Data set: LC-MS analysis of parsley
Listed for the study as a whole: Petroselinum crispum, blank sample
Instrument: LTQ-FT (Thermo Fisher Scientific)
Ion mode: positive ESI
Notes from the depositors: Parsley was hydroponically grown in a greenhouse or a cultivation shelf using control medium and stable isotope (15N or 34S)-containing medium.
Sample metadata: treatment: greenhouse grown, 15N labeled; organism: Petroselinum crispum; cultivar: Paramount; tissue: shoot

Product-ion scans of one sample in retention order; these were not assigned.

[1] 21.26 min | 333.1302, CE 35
mass RelativeIntensity
170.996 4
172.051 4
315.261 12
316.162 100

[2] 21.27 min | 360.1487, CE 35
mass RelativeIntensity
106.080 6
244.226 6
279.077 4
297.304 7
324.249 11
324.919 29
341.347 100
342.174 34
342.932 33

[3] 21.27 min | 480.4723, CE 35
mass RelativeIntensity
137.025 6
165.103 20
166.176 12
183.026 100
184.100 60
346.120 5
350.017 5
434.044 4
462.075 9
463.054 5

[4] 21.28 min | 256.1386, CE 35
mass RelativeIntensity
108.880 5
116.039 5
124.038 5
129.995 35
130.956 12
212.099 6
215.085 18
226.819 5
228.151 5
238.267 69
239.034 100

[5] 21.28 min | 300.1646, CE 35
mass RelativeIntensity
203.915 6
211.881 5
254.039 9
255.267 10
259.187 6
264.122 6
265.094 6
269.274 10
272.326 8
281.786 58
283.080 69
284.233 6
285.991 100
298.192 7

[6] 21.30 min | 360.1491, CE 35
mass RelativeIntensity
101.986 7
105.960 8
147.017 12
179.917 12
197.122 8
213.241 6
247.260 8
264.064 15
276.272 18
279.089 8
283.212 6
287.833 6
306.865 28
324.341 54
325.170 32
340.820 35
342.316 100
343.099 54

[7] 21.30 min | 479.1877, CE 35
mass RelativeIntensity
137.065 5
164.992 19
182.959 100

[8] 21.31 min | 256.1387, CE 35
mass RelativeIntensity
123.970 6
130.106 30
154.121 4
156.051 6
209.979 4
212.088 5
215.012 10
220.118 5
238.054 54
238.863 100

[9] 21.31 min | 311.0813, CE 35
mass RelativeIntensity
162.996 24
171.027 9
180.922 100
189.117 17
235.125 15
293.072 14

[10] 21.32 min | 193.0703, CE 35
mass RelativeIntensity
118.948 5
128.939 9
146.847 100
148.969 4
151.064 6
156.955 44
162.975 4
164.092 5
164.979 19
174.924 73

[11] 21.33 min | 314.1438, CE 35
mass RelativeIntensity
116.873 9
134.895 90
279.131 12
286.317 13
295.749 28
296.686 100
299.979 5

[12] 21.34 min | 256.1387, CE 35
mass RelativeIntensity
130.096 11
131.108 5
210.125 6
211.096 7
211.947 4
238.254 47
239.056 100

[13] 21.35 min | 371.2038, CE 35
mass RelativeIntensity
133.040 100
176.984 15
209.078 5
310.365 5
327.288 6
353.356 9
354.942 4

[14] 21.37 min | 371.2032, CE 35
mass RelativeIntensity
133.107 100
177.107 14
220.974 8
239.068 5
265.122 8
283.242 10
309.203 10
310.363 7
327.050 5
353.204 12
354.347 5

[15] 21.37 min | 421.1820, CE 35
mass RelativeIntensity
136.900 6
165.012 12
182.999 100
403.077 5

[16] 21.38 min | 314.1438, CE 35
mass RelativeIntensity
116.917 5
134.972 100
269.093 4
270.990 8
278.815 38
297.066 38
300.159 7

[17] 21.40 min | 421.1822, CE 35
mass RelativeIntensity
136.835 7
165.032 11
183.065 100

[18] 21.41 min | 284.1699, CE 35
mass RelativeIntensity
94.931 5
97.073 7
108.987 15
110.018 5
110.981 5
135.086 11
149.065 5
178.052 9
238.033 13
239.050 26
242.048 5
248.129 16
248.945 36
256.118 6
266.139 30
267.100 6
268.044 7
270.020 100

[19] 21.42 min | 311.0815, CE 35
mass RelativeIntensity
162.993 21
171.022 12
181.032 100
189.071 19
235.038 20
283.122 4
293.100 14

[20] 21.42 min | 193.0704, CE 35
mass RelativeIntensity
116.938 4
119.145 5
129.070 11
132.937 5
137.091 5
146.906 100
156.841 49
163.047 7
165.102 22
174.987 87

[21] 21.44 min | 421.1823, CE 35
mass RelativeIntensity
137.063 5
165.050 14
182.924 100

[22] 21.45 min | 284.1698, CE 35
mass RelativeIntensity
95.001 13
96.905 9
104.934 9
109.117 11
126.970 7
132.903 9
135.150 8
166.804 8
227.746 7
238.144 8
239.188 19
242.176 14
248.233 20
249.052 27
265.290 16
266.208 37
267.098 9
270.127 100

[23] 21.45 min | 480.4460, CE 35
mass RelativeIntensity
166.041 9
183.097 100
183.940 78
282.700 8
301.779 15
304.239 7
318.274 12
319.112 14
348.225 20
350.043 15
367.453 9
381.373 9
389.313 12
403.982 8
405.797 12
438.897 25
462.029 16
462.848 23

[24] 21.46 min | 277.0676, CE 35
mass RelativeIntensity
230.961 17
235.148 100
259.031 26

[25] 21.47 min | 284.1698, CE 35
mass RelativeIntensity
95.022 13
107.045 12
109.073 28
121.003 14
122.885 14
133.019 16
134.945 15
149.131 16
167.136 12
177.083 13
230.942 24
238.071 20
239.111 48
242.196 32
249.174 61
265.239 25
266.332 73
270.054 100

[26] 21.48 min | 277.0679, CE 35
mass RelativeIntensity
217.143 5
219.060 4
231.058 9
235.133 100
249.065 5
259.192 27

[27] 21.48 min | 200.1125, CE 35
mass RelativeIntensity
67.093 5
68.999 6
69.971 8
88.055 5
93.982 7
94.959 4
96.107 5
108.021 11
143.923 5
154.163 4
155.158 14
157.922 7
159.007 88
172.045 14
176.787 5
182.022 44
182.956 100
190.997 9

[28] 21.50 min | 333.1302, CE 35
mass RelativeIntensity
153.009 7
170.998 8
315.107 100

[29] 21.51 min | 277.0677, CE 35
mass RelativeIntensity
231.119 6
235.211 100
259.132 20

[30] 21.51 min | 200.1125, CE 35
mass RelativeIntensity
69.091 7
70.932 6
85.957 10
88.055 9
92.962 5
96.089 10
97.112 12
108.913 5
112.053 17
122.007 8
123.095 7
129.113 7
135.858 10
140.925 8
158.912 55
181.174 6
182.162 35
183.101 100

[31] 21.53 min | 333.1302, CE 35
mass RelativeIntensity
153.106 5
171.031 8
315.131 100

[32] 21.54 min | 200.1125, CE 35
mass RelativeIntensity
68.923 15
69.916 13
71.927 8
93.074 9
95.992 8
99.942 11
102.027 21
108.061 7
108.912 8
112.058 20
115.092 9
129.159 9
130.160 8
137.833 7
158.928 40
182.084 100
183.024 97
191.090 12

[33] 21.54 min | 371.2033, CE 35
mass RelativeIntensity
124.015 12
132.982 100
134.015 87
176.201 6
178.001 11
283.135 6
286.071 5
326.653 12
327.291 29
353.429 25
354.348 8

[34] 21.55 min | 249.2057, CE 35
mass RelativeIntensity
100.849 4
114.148 5
114.966 34
117.020 11
134.971 5
151.135 4
173.005 100
174.890 6
203.164 5
213.029 8
231.025 61

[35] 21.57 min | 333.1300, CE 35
mass RelativeIntensity
152.992 6
171.085 8
315.131 100

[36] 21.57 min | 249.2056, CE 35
mass RelativeIntensity
114.942 39
117.006 13
123.023 5
151.000 7
173.138 100
174.998 11
203.093 8
212.994 6
221.150 5
230.917 81

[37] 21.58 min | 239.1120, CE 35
mass RelativeIntensity
89.016 34
118.972 7
127.030 6
132.926 75
141.102 4
143.004 4
144.966 14
171.071 6
176.937 21
179.033 7
185.099 6
193.125 43
195.047 8
197.148 6
203.034 12
211.180 17
220.940 100

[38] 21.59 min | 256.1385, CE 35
mass RelativeIntensity
124.992 36
141.160 7
166.945 5
173.078 8
194.993 6
198.177 4
211.135 30
213.162 11
221.129 5
225.024 4
226.941 6
229.012 19
239.031 100
239.928 47

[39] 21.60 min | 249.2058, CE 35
mass RelativeIntensity
114.949 37
116.846 12
122.933 5
135.015 6
151.116 6
173.032 100
174.909 9
193.035 4
203.024 5
213.041 6
221.110 6
230.956 62

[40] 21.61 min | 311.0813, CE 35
mass RelativeIntensity
163.011 21
170.931 15
180.899 100
189.099 23
235.082 20
293.039 17

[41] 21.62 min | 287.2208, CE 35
mass RelativeIntensity
106.042 14
107.010 13
123.992 17
125.025 100
155.076 23
160.920 13
181.167 9
187.008 23
188.901 9
203.048 45
215.049 8
223.034 20
225.011 44
229.077 14
241.009 36
242.281 11
259.018 15
269.066 98

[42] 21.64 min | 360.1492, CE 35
mass RelativeIntensity
162.974 8
286.316 5
297.310 6
315.350 18
325.108 23
341.367 100
342.683 38

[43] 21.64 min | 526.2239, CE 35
mass RelativeIntensity
165.041 33
165.814 27
183.190 100
207.164 22
243.231 46
300.009 25
346.094 20
363.954 25
365.225 16
403.989 18
428.140 14
440.364 33
450.121 42
480.128 21
507.552 30
508.166 17
509.340 59
517.937 44

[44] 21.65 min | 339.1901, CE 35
mass RelativeIntensity
132.969 15
177.096 17
189.054 11
207.101 45
293.096 100
321.078 21

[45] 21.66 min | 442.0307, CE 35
mass RelativeIntensity
249.186 29
260.084 15
311.197 39
312.018 15
329.111 15
367.181 17
370.173 81
378.267 17
382.651 14
386.764 20
388.331 20
388.996 16
395.275 65
396.281 20
397.249 24
405.163 25
423.373 100
424.376 93

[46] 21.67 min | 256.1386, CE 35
mass RelativeIntensity
238.860 100

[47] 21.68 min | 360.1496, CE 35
mass RelativeIntensity
297.339 4
298.765 4
324.708 26
341.421 100
343.210 6

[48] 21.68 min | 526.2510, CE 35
mass RelativeIntensity
164.951 37
170.916 20
183.086 100
184.084 40
269.010 16
333.939 49
345.896 13
363.781 13
388.902 19
396.367 27
398.032 13
406.330 24
427.963 20
434.211 26
439.914 16
461.480 30
481.837 32
484.951 18

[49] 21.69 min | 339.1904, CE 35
mass RelativeIntensity
131.095 5
133.031 15
159.123 4
177.007 13
189.117 15
207.049 66
293.100 100
295.249 6
297.101 9
303.096 5
321.142 31
324.084 7

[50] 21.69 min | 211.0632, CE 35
mass RelativeIntensity
104.979 10
120.914 4
138.866 5
192.951 100

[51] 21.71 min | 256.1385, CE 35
mass RelativeIntensity
130.150 4
238.967 100

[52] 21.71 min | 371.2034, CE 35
mass RelativeIntensity
133.039 100
177.092 10
265.128 7
283.170 6
309.309 6
310.376 5
327.220 17
353.245 13

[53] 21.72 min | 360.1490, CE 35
mass RelativeIntensity
198.140 5
298.303 4
306.368 7
313.669 11
323.978 20
324.927 45
341.330 100
343.091 22

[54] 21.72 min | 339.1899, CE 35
mass RelativeIntensity
133.029 22
177.083 19
189.014 20
207.117 100
277.199 4
292.921 80
297.043 4
298.220 4
303.099 8
311.121 4
320.361 6
321.105 29

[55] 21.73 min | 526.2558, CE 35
mass RelativeIntensity
165.092 17
178.876 16
182.801 100
183.977 33
207.099 30
262.227 45
286.986 26
306.246 39
311.131 15
346.925 12
380.102 14
387.245 20
421.860 19
462.801 18
464.066 22
480.217 25
482.000 19
490.269 47

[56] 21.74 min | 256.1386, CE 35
mass RelativeIntensity
130.024 8
238.265 32
239.029 100

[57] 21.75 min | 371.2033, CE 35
mass RelativeIntensity
133.018 100
177.017 20
239.158 4
265.011 9
283.316 8
309.247 8
310.324 8
327.083 8
352.366 4
353.240 16
354.896 7

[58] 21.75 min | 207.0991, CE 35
mass RelativeIntensity
132.984 21
145.051 16
150.975 50
160.995 8
171.028 4
178.934 5
189.031 100

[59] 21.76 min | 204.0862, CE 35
mass RelativeIntensity
59.917 85
83.990 10
84.991 12
95.954 17
114.025 67
126.036 57
126.858 11
137.952 21
143.941 16
145.008 62
156.111 34
161.986 10
163.053 77
167.987 100
180.808 11
186.040 76
186.974 25
194.919 7

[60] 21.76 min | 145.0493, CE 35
mass RelativeIntensity
98.882 26
126.921 100

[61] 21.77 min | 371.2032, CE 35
mass RelativeIntensity
133.006 100
176.986 15
209.063 4
264.984 4
283.195 11
309.116 6
327.198 9
353.314 15
355.091 9

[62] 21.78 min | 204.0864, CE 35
mass RelativeIntensity
59.893 65
84.985 10
95.909 13
96.990 7
113.987 69
125.980 54
126.949 12
138.039 13
143.933 23
144.982 64
149.982 9
156.030 27
160.174 6
162.975 64
168.033 100
180.861 11
186.021 68
187.013 26

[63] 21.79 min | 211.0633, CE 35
mass RelativeIntensity
104.875 10
138.884 5
193.004 100

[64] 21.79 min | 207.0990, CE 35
mass RelativeIntensity
88.924 7
133.034 22
145.062 16
151.000 42
161.009 7
170.979 5
188.999 100

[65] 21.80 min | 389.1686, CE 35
mass RelativeIntensity
125.032 12
187.047 13
189.174 49
206.981 87
224.997 25
227.214 30
255.051 38
261.057 13
262.918 13
273.090 17
291.719 24
297.148 12
334.972 12
347.802 24
353.251 15
359.060 33
371.157 100
372.182 47

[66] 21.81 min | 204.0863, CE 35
mass RelativeIntensity
59.968 77
84.105 7
84.945 16
95.891 21
113.894 64
126.009 45
126.959 8
138.027 18
144.012 25
145.025 61
155.932 25
162.124 12
163.015 68
168.023 100
180.938 15
186.074 61
186.995 21
195.210 5

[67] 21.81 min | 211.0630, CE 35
mass RelativeIntensity
104.978 11
120.947 5
138.886 6
192.967 100

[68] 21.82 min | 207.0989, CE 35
mass RelativeIntensity
88.944 11
133.073 16
145.107 11
151.080 37
161.032 7
179.020 5
189.054 100

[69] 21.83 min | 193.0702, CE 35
mass RelativeIntensity
120.975 11
128.879 7
137.056 6
138.906 5
146.864 100
149.057 7
151.080 7
156.917 40
165.135 9
175.075 83
176.925 4

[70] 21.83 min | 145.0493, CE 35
mass RelativeIntensity
98.898 27
126.887 100

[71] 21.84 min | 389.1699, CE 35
mass RelativeIntensity
124.915 6
183.099 11
189.218 18
206.965 27
255.040 22
257.096 12
258.992 7
301.059 12
306.046 6
313.217 24
323.081 6
326.183 8
328.954 7
342.970 12
345.069 7
353.263 7
371.094 100
372.328 30

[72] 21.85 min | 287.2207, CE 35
mass RelativeIntensity
125.080 100
130.969 6
143.087 8
151.089 10
155.002 10
170.987 9
174.947 19
186.871 18
203.019 92
222.935 15
224.948 34
240.987 25
243.064 8
245.042 10
245.883 11
251.229 7
259.246 12
269.231 88

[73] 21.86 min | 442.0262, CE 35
mass RelativeIntensity
262.095 31
266.108 15
301.349 22
309.824 24
312.236 21
352.271 14
355.223 13
370.088 84
383.040 36
385.851 18
395.954 19
397.132 24
398.284 100
400.270 27
413.389 13
423.168 63
424.162 65
425.182 22

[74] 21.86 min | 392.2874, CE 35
mass RelativeIntensity
148.971 100
150.007 41
261.081 11
279.125 10
279.963 25
311.704 7
373.942 16
